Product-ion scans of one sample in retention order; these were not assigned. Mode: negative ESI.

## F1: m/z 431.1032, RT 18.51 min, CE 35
data = [
    (229.8344, 4),
    (249.0915, 7),
    (269.2099, 6),
    (277.1486, 7),
    (301.2858, 5),
    (320.0985, 5),
    (333.1062, 36),
    (340.1700, 9),
    (341.2280, 100),
    (342.3246, 4),
    (385.2602, 29),
    (387.4076, 25),
    (411.1320, 5),
    (413.1184, 22)
]

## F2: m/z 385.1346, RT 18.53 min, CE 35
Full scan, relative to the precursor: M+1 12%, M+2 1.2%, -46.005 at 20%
data = [
    (339.1822, 100)
]

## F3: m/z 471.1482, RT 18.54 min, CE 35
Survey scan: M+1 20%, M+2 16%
data = [
    (341.1360, 100),
    (387.0866, 7),
    (425.0880, 24)
]

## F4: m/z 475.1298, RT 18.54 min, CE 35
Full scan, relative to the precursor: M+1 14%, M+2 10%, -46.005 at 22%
data = [
    (133.0079, 17),
    (143.0323, 12),
    (254.0476, 12),
    (255.1927, 11),
    (341.2214, 40),
    (342.1291, 14),
    (344.2183, 44),
    (345.1882, 39),
    (369.1298, 13),
    (379.2722, 13),
    (383.1806, 100),
    (398.9659, 12),
    (429.1040, 87),
    (430.8721, 63),
    (451.0763, 17),
    (455.2515, 30),
    (457.1654, 92),
    (458.0898, 16)
]

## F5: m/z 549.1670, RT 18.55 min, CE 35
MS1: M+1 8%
data = [
    (206.9750, 10),
    (427.0815, 11),
    (501.2898, 6),
    (503.2811, 100),
    (519.6171, 4),
    (531.1352, 7)
]

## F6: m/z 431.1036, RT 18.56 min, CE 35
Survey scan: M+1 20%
data = [
    (138.9903, 13),
    (299.0625, 5),
    (300.7809, 14),
    (333.0974, 61),
    (338.8797, 7),
    (341.1602, 100),
    (342.3867, 10),
    (343.1327, 5),
    (359.1073, 9),
    (385.2600, 45),
    (395.0440, 4),
    (413.1422, 15)
]

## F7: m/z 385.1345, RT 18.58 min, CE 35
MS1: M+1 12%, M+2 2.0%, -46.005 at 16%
data = [
    (339.1685, 100)
]

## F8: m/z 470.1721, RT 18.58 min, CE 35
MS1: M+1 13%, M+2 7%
data = [
    (224.1232, 10),
    (288.0183, 14),
    (339.3800, 39),
    (340.2775, 70),
    (341.1293, 100),
    (342.3581, 6),
    (368.0217, 10),
    (375.8684, 9),
    (385.2145, 11),
    (386.0081, 25),
    (394.1054, 15),
    (424.1342, 49),
    (425.8746, 10),
    (452.1874, 12)
]

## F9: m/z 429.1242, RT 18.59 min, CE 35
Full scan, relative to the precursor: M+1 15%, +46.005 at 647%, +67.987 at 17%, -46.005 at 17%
data = [
    (191.1236, 10),
    (299.0526, 7),
    (324.9603, 14),
    (331.2293, 13),
    (339.2987, 56),
    (341.1276, 57),
    (357.0332, 6),
    (365.2168, 5),
    (381.0684, 4),
    (383.1837, 100),
    (385.2264, 6),
    (411.2860, 11)
]

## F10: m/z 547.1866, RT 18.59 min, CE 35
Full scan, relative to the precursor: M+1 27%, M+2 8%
data = [
    (265.1403, 5),
    (274.9761, 9),
    (365.0528, 53),
    (385.3671, 7),
    (420.9005, 7),
    (492.5924, 10),
    (501.2610, 100),
    (527.2612, 7)
]

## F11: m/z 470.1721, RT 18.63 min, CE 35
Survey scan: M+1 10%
data = [
    (322.1510, 5),
    (333.1072, 5),
    (335.2721, 5),
    (339.3345, 20),
    (340.3327, 52),
    (341.2331, 100),
    (385.9790, 4),
    (406.0221, 5),
    (424.1007, 13),
    (426.2688, 14),
    (451.9533, 20)
]

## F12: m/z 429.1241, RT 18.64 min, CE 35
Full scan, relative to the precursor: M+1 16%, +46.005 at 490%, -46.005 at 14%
data = [
    (191.1692, 8),
    (198.8955, 4),
    (209.2148, 5),
    (236.8669, 6),
    (299.1590, 5),
    (324.9764, 4),
    (338.7387, 9),
    (339.3912, 14),
    (341.1630, 74),
    (383.1380, 100),
    (385.9251, 4),
    (411.2776, 9)
]

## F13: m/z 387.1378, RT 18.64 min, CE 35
data = [
    (341.1577, 100)
]

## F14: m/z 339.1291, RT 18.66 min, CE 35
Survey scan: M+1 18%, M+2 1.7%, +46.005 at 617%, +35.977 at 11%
data = [
    (100.9660, 6),
    (112.8557, 22),
    (118.8765, 11),
    (131.0248, 4),
    (143.0223, 22),
    (161.0479, 15),
    (178.9886, 100),
    (207.0477, 11),
    (208.0452, 18),
    (209.0726, 6),
    (295.0432, 6)
]

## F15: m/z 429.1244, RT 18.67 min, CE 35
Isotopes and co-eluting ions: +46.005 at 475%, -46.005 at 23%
data = [
    (246.9737, 5),
    (297.1282, 4),
    (324.9504, 5),
    (339.1750, 28),
    (341.1517, 60),
    (383.1811, 100),
    (411.1396, 12)
]

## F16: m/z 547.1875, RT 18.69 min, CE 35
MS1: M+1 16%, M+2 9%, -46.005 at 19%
data = [
    (223.2270, 4),
    (265.1520, 5),
    (311.3150, 5),
    (365.1407, 40),
    (416.8641, 10),
    (473.3380, 12),
    (501.2935, 100)
]

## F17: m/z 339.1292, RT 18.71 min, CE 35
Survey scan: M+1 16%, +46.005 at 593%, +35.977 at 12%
data = [
    (100.9788, 9),
    (112.9310, 19),
    (118.9340, 15),
    (143.0310, 17),
    (148.9479, 4),
    (160.8846, 20),
    (178.9869, 100),
    (207.1588, 25),
    (208.1148, 22),
    (209.0860, 7),
    (295.0679, 10)
]

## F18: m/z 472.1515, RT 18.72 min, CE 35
data = [
    (341.2189, 100),
    (342.2063, 25),
    (426.0086, 9)
]

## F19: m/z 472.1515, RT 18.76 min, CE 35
data = [
    (338.7941, 4),
    (341.1165, 100),
    (342.2279, 37),
    (387.8386, 11),
    (425.9766, 18)
]

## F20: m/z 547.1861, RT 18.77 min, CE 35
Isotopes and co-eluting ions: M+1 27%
data = [
    (291.9958, 5),
    (365.1140, 31),
    (501.2966, 100)
]

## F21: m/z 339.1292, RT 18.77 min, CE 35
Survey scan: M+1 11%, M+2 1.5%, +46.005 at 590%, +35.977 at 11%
data = [
    (160.9128, 11),
    (207.0489, 100),
    (208.1302, 81),
    (294.0514, 6)
]

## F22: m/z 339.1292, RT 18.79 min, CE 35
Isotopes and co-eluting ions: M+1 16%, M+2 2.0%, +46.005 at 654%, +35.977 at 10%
data = [
    (160.9543, 6),
    (207.0774, 100)
]

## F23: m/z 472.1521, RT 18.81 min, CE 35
data = [
    (341.1343, 100),
    (342.2293, 33),
    (384.2380, 5),
    (426.0237, 12)
]

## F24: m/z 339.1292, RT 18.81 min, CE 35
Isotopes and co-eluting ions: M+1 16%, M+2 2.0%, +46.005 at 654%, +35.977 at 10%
data = [
    (161.0885, 6),
    (207.0408, 100),
    (208.0228, 60)
]

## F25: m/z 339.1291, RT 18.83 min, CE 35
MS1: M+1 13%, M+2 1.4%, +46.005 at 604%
data = [
    (161.0229, 9),
    (207.1618, 100)
]

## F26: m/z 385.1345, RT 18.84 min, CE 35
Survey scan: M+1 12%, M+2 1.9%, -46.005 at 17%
data = [
    (339.2144, 12),
    (340.2850, 100)
]

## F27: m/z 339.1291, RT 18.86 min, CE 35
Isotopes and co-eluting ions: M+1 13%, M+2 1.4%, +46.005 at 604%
data = [
    (161.0347, 10),
    (162.0752, 6),
    (207.0704, 100),
    (208.0495, 86),
    (294.1137, 5)
]

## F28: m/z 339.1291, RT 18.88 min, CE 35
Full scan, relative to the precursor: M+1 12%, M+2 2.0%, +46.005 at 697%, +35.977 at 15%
data = [
    (161.0522, 7),
    (207.0557, 100)
]

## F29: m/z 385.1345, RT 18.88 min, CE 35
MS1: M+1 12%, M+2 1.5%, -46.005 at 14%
data = [
    (340.1129, 100)
]

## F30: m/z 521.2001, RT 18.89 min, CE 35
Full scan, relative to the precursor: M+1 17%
data = [
    (207.1387, 4),
    (339.2579, 100)
]

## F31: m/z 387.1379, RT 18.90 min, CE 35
data = [
    (341.1707, 100)
]

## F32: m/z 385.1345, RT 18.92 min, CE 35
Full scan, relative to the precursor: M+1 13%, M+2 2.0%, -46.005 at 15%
data = [
    (339.2063, 10),
    (340.1999, 100)
]

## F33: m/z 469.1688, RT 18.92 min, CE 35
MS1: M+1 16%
data = [
    (339.1770, 100),
    (384.9314, 38),
    (422.9539, 39),
    (425.1476, 5)
]

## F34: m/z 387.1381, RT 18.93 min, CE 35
data = [
    (340.5287, 9),
    (341.1793, 100)
]

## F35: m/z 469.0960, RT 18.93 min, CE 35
data = [
    (339.2540, 100),
    (341.2573, 5),
    (383.1212, 9),
    (385.1498, 24),
    (422.9420, 30)
]

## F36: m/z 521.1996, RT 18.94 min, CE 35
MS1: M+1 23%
data = [
    (181.0964, 10),
    (339.2155, 100)
]

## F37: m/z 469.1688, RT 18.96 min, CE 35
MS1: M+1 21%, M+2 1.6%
data = [
    (287.1595, 5),
    (339.1781, 100),
    (385.0455, 41),
    (422.9158, 30),
    (425.1350, 5)
]

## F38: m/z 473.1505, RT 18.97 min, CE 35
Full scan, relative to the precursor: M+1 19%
data = [
    (148.9610, 6),
    (176.8448, 4),
    (215.0501, 5),
    (241.1158, 10),
    (267.9731, 15),
    (283.0250, 6),
    (291.2982, 5),
    (341.2451, 20),
    (342.2948, 26),
    (343.2844, 51),
    (387.0799, 6),
    (425.0838, 5),
    (427.0945, 100),
    (453.1320, 22)
]

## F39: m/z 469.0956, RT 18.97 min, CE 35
data = [
    (225.1508, 4),
    (339.2357, 100),
    (340.7130, 9),
    (384.4334, 8),
    (385.1183, 38),
    (422.9817, 30),
    (450.8745, 5)
]

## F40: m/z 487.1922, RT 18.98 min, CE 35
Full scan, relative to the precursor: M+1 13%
data = [
    (144.8769, 20),
    (147.1203, 100),
    (315.0254, 4),
    (323.2990, 7),
    (339.1659, 7),
    (341.2875, 6),
    (398.9988, 7),
    (441.1915, 17),
    (443.3746, 4),
    (467.1736, 4),
    (468.4321, 5),
    (469.2276, 19),
    (470.4208, 7)
]

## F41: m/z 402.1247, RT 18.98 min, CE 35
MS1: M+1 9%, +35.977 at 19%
data = [
    (137.1154, 33),
    (175.0359, 38),
    (181.0367, 47),
    (219.9256, 100),
    (221.1792, 24),
    (263.1410, 43),
    (271.9749, 25),
    (282.0613, 23),
    (306.8755, 21),
    (339.9026, 16),
    (356.0102, 92),
    (358.0038, 26),
    (373.8435, 22),
    (384.2307, 34)
]

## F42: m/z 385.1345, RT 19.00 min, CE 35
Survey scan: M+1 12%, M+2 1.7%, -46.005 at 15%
data = [
    (341.0913, 100)
]

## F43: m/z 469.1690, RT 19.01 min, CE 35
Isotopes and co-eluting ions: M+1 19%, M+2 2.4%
data = [
    (301.2002, 5),
    (339.2564, 100),
    (341.2720, 6),
    (365.0823, 5),
    (383.2780, 15),
    (385.0185, 77),
    (422.9554, 46)
]

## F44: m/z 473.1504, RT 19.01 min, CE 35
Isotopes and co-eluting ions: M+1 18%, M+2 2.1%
data = [
    (268.0322, 6),
    (269.2097, 5),
    (325.0402, 11),
    (341.1613, 27),
    (342.3239, 22),
    (343.2615, 28),
    (379.3108, 4),
    (383.0804, 7),
    (387.4062, 6),
    (392.1349, 6),
    (409.1622, 10),
    (413.1572, 4),
    (426.9680, 100),
    (428.7085, 6),
    (453.2862, 20),
    (455.3029, 15)
]

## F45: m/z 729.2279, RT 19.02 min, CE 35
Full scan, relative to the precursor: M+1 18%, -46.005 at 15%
data = [
    (323.2064, 39),
    (387.1169, 54),
    (388.8398, 75),
    (447.3501, 100),
    (483.0844, 29),
    (509.0956, 19),
    (593.3321, 17),
    (682.9678, 24),
    (710.8637, 42)
]

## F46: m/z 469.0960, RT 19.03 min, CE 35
data = [
    (339.2593, 100),
    (384.9974, 31),
    (423.0081, 41)
]

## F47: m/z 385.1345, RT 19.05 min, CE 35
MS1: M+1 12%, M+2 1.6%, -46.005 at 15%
data = [
    (340.4217, 14),
    (341.2043, 100)
]

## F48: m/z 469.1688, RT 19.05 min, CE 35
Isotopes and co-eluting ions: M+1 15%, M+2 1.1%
data = [
    (341.1647, 100),
    (387.1350, 25),
    (425.0667, 43)
]

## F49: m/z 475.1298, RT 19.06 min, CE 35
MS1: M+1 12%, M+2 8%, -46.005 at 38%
data = [
    (249.1616, 19),
    (267.0707, 14),
    (283.1037, 30),
    (293.1259, 14),
    (309.1206, 35),
    (320.9717, 12),
    (327.2950, 23),
    (339.0822, 8),
    (345.0494, 34),
    (378.1599, 13),
    (383.1699, 59),
    (385.0391, 98),
    (388.2989, 15),
    (402.4792, 8),
    (429.1923, 46),
    (441.0314, 7),
    (455.2642, 100),
    (457.2574, 97)
]

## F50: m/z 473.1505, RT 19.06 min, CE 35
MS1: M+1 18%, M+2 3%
data = [
    (157.0344, 7),
    (180.8637, 12),
    (294.9027, 7),
    (325.1175, 9),
    (341.1079, 46),
    (342.2324, 53),
    (343.2736, 87),
    (383.3181, 37),
    (387.0284, 31),
    (388.8518, 5),
    (409.1095, 5),
    (425.0499, 10),
    (426.9738, 100),
    (453.2599, 16),
    (454.8887, 11)
]

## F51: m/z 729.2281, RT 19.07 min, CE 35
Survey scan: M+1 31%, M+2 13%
data = [
    (387.1645, 55),
    (547.2368, 16),
    (579.6166, 16),
    (645.1094, 11),
    (667.2089, 27),
    (683.0358, 100),
    (710.7308, 22)
]

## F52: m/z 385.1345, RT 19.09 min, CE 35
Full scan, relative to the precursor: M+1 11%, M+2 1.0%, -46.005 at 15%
data = [
    (339.1895, 100)
]

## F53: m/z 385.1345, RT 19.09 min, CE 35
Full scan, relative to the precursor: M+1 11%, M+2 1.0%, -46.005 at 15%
data = [
    (340.5073, 11),
    (341.1830, 100)
]

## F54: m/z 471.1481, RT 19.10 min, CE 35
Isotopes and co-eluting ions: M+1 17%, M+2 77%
data = [
    (341.1667, 100),
    (387.1739, 23),
    (425.0853, 70)
]

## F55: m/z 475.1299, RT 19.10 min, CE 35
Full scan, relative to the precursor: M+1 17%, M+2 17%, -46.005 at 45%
data = [
    (132.8651, 28),
    (235.8799, 19),
    (255.1312, 24),
    (341.3564, 13),
    (342.1875, 32),
    (383.1462, 100),
    (385.1837, 61),
    (387.9791, 11),
    (390.8268, 10),
    (395.3711, 24),
    (411.2691, 30),
    (429.1381, 36),
    (430.9763, 18),
    (455.3601, 14),
    (459.0210, 12)
]

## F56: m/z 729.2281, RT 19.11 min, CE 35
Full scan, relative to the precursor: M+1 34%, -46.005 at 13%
data = [
    (315.2324, 46),
    (536.8442, 88),
    (546.9827, 71),
    (561.3499, 58),
    (581.2158, 100),
    (684.7730, 65),
    (710.9527, 27)
]

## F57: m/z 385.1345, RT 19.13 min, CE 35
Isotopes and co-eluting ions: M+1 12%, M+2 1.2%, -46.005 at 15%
data = [
    (339.1800, 100)
]

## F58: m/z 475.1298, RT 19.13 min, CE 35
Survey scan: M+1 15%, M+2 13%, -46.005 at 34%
data = [
    (132.9842, 9),
    (339.1976, 35),
    (341.1061, 34),
    (344.0854, 7),
    (345.3294, 7),
    (353.1146, 11),
    (369.1125, 38),
    (383.2580, 89),
    (385.0836, 27),
    (409.7980, 6),
    (410.8854, 21),
    (413.9647, 5),
    (422.4812, 54),
    (429.1351, 62),
    (431.1200, 19),
    (455.1655, 100),
    (456.4773, 33),
    (457.4024, 41)
]

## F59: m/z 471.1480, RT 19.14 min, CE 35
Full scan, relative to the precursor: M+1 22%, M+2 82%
data = [
    (341.2022, 100),
    (387.0497, 28),
    (425.0638, 57)
]

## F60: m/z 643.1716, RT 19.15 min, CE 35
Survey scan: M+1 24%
data = [
    (303.0620, 11),
    (321.1614, 10),
    (479.0768, 28),
    (497.2429, 14),
    (539.2474, 61),
    (625.2024, 100)
]

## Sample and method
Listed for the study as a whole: Petroselinum crispum, blank sample
Acquired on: LTQ-FT (Thermo Fisher Scientific)
Sample: treatment: cultivation shelf grown, 15N labeled; cultivar: Paramount; organism: Petroselinum crispum
Project: LC-MS analysis of parsley
Repository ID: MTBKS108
